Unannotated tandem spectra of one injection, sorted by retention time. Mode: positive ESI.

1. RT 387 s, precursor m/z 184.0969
#mass	rel_int [%]
83.086	32.5
84.045	30.9
95.050	31.2
114.055	49.7
124.040	31.9
124.076	100.0
142.050	56.5
142.159	26.6
166.086	26.7
184.095	80.2

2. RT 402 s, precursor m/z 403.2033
#mass	rel_int [%]
127.073	55.8
139.073	100.0
151.073	12.0
277.138	8.0

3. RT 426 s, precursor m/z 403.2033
#mass	rel_int [%]
127.073	53.8
139.073	100.0
151.073	10.3
277.138	6.8

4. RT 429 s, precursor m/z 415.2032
#mass	rel_int [%]
127.073	21.6
139.073	100.0
151.073	26.2
277.138	16.9
289.138	14.6

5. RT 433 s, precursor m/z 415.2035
#mass	rel_int [%]
127.073	33.9
128.076	6.3
139.073	100.0
140.068	5.5
140.078	24.5
151.073	26.6
152.076	9.7
277.138	18.3
278.140	32.2
290.140	10.6

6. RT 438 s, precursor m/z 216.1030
#mass	rel_int [%]
85.051	9.2
97.051	6.2
127.073	70.7
139.073	100.0
143.027	6.4
155.068	6.5
158.060	3.9
167.068	3.7
197.961	3.5
211.940	8.8

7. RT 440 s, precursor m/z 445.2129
#mass	rel_int [%]
70.066	21.2
72.082	10.8
127.073	24.1
139.073	100.0
151.073	25.2
152.068	10.9
169.096	12.1
277.139	18.1
289.139	11.2
307.149	8.9

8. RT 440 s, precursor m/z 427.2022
#mass	rel_int [%]
70.066	5.7
127.073	15.6
139.073	100.0
140.070	3.9
151.073	45.1
277.138	11.6
289.138	16.7
301.140	5.2
427.202	4.0

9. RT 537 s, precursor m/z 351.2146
#mass	rel_int [%]
81.071	11.0
93.070	6.8
107.086	7.1
136.076	8.6
158.096	6.3
174.055	8.0
194.117	6.4
202.107	6.6
233.151	7.9
351.214	100.0

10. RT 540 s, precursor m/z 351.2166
#mass	rel_int [%]
81.034	21.8
81.071	22.1
127.073	18.0
136.076	20.3
158.096	27.7
174.055	26.1
192.065	21.4
194.118	24.7
240.123	18.0
351.217	100.0

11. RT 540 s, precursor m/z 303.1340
#mass	rel_int [%]
86.097	24.5
108.045	28.8
126.055	22.1
137.060	14.5
151.050	20.0
229.134	28.3
253.097	48.2
257.129	100.0
285.123	12.8
303.132	54.9

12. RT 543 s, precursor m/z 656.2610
#mass	rel_int [%]
159.117	9.1
160.120	4.8
172.088	6.7
516.185	4.9
564.222	16.2
578.237	14.8
581.248	5.7
595.253	7.2
596.248	100.0
613.275	20.9

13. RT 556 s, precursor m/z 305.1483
#mass	rel_int [%]
81.071	8.8
98.061	8.8
116.071	10.4
120.081	12.6
121.065	12.4
123.081	7.9
180.102	7.8
190.048	10.2
282.101	12.3
305.147	100.0

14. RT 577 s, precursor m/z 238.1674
#mass	rel_int [%]
120.081	100.0
166.086	6.1
178.086	6.5
190.123	5.4
192.102	23.4
206.081	3.4
220.132	3.5

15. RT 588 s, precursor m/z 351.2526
#mass	rel_int [%]
84.045	3.8
125.096	3.8
169.052	3.8
184.076	100.0
185.084	7.5
186.091	5.2
212.107	14.0
226.123	14.1
253.133	11.4
269.128	9.9

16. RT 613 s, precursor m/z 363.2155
#mass	rel_int [%]
79.055	74.8
81.071	100.0
91.055	69.8
93.070	76.6
95.086	96.9
107.086	94.2
119.086	71.0
184.076	73.0
323.139	72.6
333.179	80.5

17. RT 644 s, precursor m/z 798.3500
#mass	rel_int [%]
84.082	3.4
95.086	3.8
159.116	3.9
184.074	7.5
262.957	3.3
409.162	53.5
410.166	100.0
410.220	5.6
411.167	76.3
412.171	44.2

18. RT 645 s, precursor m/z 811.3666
#mass	rel_int [%]
86.097	12.1
125.001	6.4
184.073	70.5
409.107	3.3
409.162	90.1
410.165	100.0
425.138	3.3
425.194	35.7
426.143	3.0
426.197	33.6

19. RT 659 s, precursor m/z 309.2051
#mass	rel_int [%]
81.070	21.6
93.070	19.3
95.086	29.5
109.102	34.2
119.049	17.0
195.138	85.9
247.167	18.4
265.177	20.8
291.195	17.4
309.204	100.0

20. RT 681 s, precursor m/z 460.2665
#mass	rel_int [%]
91.055	3.6
105.070	12.6
107.086	12.3
119.086	100.0
135.081	24.6
293.175	5.0
415.213	3.8

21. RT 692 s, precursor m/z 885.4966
#mass	rel_int [%]
193.121	5.2
217.084	3.4
309.168	3.1
411.178	100.0
412.181	77.3
567.291	9.4
568.298	16.9
581.309	22.3
582.312	40.9
716.371	7.5

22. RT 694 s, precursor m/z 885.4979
#mass	rel_int [%]
95.086	6.8
397.159	6.5
411.178	100.0
412.181	86.8
519.148	6.1
567.294	11.5
568.295	19.6
581.307	21.6
582.314	50.4
716.368	11.1

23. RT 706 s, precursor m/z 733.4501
#mass	rel_int [%]
121.102	3.1
253.142	6.7
367.246	100.0
405.143	8.3
433.212	3.1
459.306	9.5
475.302	10.1
476.307	8.4
477.317	27.0
717.452	11.1

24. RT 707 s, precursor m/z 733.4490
#mass	rel_int [%]
253.143	7.2
281.136	4.4
367.246	100.0
405.144	6.3
459.309	10.6
475.302	10.5
476.308	10.7
477.316	38.0
699.442	4.4
717.445	12.1

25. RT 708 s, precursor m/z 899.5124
#mass	rel_int [%]
193.120	7.7
323.182	7.1
411.177	61.3
412.181	100.0
413.185	48.1
581.313	24.1
582.314	46.8
583.315	39.9
730.384	6.2
731.392	8.2

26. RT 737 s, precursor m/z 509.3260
#mass	rel_int [%]
83.050	59.9
93.070	71.2
95.086	65.4
105.070	74.5
107.086	96.5
119.086	68.1
121.101	76.8
149.096	49.7
187.112	48.6
509.323	100.0

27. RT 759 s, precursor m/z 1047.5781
#mass	rel_int [%]
309.167	5.4
323.183	15.7
341.193	3.1
411.178	100.0
715.360	4.1
729.382	12.1
1047.583	12.1

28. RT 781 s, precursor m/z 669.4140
#mass	rel_int [%]
134.070	24.5
177.089	54.9
261.146	15.1
273.146	100.0
274.154	12.6
302.149	26.0
353.209	22.9
382.211	68.1
396.228	14.5
669.409	37.4

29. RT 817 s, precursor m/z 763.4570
#mass	rel_int [%]
81.071	4.9
85.052	4.1
109.101	4.6
127.073	100.0
128.077	8.3
237.111	9.1
293.211	13.2
521.342	4.6
720.472	10.0
746.451	44.1

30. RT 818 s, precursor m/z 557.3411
#mass	rel_int [%]
81.070	3.1
107.086	4.2
114.092	3.1
123.117	3.8
124.112	100.0
188.128	12.2
411.249	13.1
557.344	3.3

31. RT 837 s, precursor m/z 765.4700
#mass	rel_int [%]
81.071	7.9
95.086	5.0
107.086	4.6
109.101	5.2
703.463	7.4
721.477	10.5
732.461	4.9
733.343	4.3
733.467	100.0
747.456	41.3

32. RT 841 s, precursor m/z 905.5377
#mass	rel_int [%]
81.071	2.1
107.086	2.4
273.184	3.9
283.263	2.3
317.172	68.2
611.354	14.9
905.539	100.0

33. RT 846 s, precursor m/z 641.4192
#mass	rel_int [%]
93.070	37.2
95.086	30.7
97.065	40.6
109.102	33.9
113.096	37.4
119.086	25.0
121.101	26.6
155.107	85.0
251.179	23.7
641.414	100.0

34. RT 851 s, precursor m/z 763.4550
#mass	rel_int [%]
85.052	3.7
89.060	3.7
127.073	100.0
237.109	5.5
251.125	3.7
701.459	4.9
719.471	17.0
745.451	10.3

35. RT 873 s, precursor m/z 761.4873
#mass	rel_int [%]
127.072	6.4
237.110	22.3
431.277	12.4
475.261	10.7
683.447	4.4
701.461	27.6
719.471	59.8
727.440	26.4
731.456	4.2
745.449	100.0

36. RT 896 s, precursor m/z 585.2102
#mass	rel_int [%]
81.071	11.1
83.086	7.3
93.071	6.5
95.086	9.4
97.101	5.4
107.086	5.9
109.102	9.0
111.968	5.5
119.086	6.4
585.211	100.0

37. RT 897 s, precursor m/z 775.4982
#mass	rel_int [%]
237.109	4.7
586.415	9.9
630.404	4.2
656.458	4.5
699.448	3.7
700.448	100.0
744.440	10.8

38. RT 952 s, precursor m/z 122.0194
#mass	rel_int [%]
70.013	21.4
79.018	100.0
88.024	33.2
97.008	3.5
122.019	9.7

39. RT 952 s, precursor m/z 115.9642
#mass	rel_int [%]
70.066	100.0
72.029	7.7
74.061	4.9
74.932	93.7
74.938	87.8
75.027	4.9
92.949	60.4
93.037	25.8
110.959	18.1
115.964	24.5

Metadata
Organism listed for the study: Streptomyces
Instrument: Q Exactive
Study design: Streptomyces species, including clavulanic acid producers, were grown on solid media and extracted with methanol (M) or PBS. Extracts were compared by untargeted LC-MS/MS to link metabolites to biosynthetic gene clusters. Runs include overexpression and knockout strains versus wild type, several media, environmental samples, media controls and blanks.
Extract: methanol
Project: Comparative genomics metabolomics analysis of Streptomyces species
